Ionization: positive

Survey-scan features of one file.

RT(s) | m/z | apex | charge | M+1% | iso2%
836 | 158.966 | 2.4e1 | - | - | -
836 | 101.071 | 2.4e1 | - | - | -
836 | 302.979 | 2.3e1 | - | - | -
837 | 101.505 | 1.4e1 | - | - | -
837 | 145.955 | 2.7e1 | - | - | -
837 | 113.964 | 2.2e1 | - | - | -
838 | 141.988 | 3.2e1 | - | - | -
838 | 540.202 | 1.6e1 | - | - | -
838 | 443.340 | 2.2e1 | - | - | -
839 | 110.016 | 2.4e1 | - | - | -
839 | 286.913 | 1.4e1 | - | - | -
839 | 184.987 | 6.7e1 | - | - | -
839 | 483.271 | 2.4e1 | - | - | -
840 | 522.503 | 1.3e1 | - | - | -
840 | 580.589 | 1.7e1 | - | - | -
841 | 110.020 | 2.8e1 | - | - | -
841 | 614.491 | 1.6e1 | - | - | -
842 | 101.006 | 1.5e1 | - | - | -
843 | 101.068 | 2.4e1 | - | - | -
843 | 313.906 | 1.4e1 | - | - | -
843 | 112.517 | 3.8e1 | - | - | -
843 | 142.992 | 2.3e1 | - | - | -
843 | 438.406 | 1.5e1 | - | - | -
844 | 531.379 | 2.1e1 | - | - | -
844 | 101.509 | 1.8e1 | - | - | -
844 | 178.990 | 1.3e1 | - | - | -
844 | 182.967 | 6.0e1 | - | - | -
845 | 138.973 | 1.9e1 | - | - | -
845 | 566.569 | 1.6e1 | - | - | -
846 | 141.987 | 3.8e1 | - | - | -
846 | 538.534 | 1.8e1 | - | - | -
846 | 243.885 | 4.7e1 | - | - | -
847 | 243.889 | 5.4e1 | - | - | -
847 | 576.544 | 1.4e1 | - | - | -
847 | 476.426 | 1.4e1 | - | - | -
847 | 443.332 | 3.6e1 | - | - | -
847 | 114.015 | 1.8e1 | - | - | -
848 | 113.967 | 1.8e1 | - | - | -
848 | 592.585 | 1.7e1 | - | - | -
848 | 141.958 | 2.9e1 | - | - | -
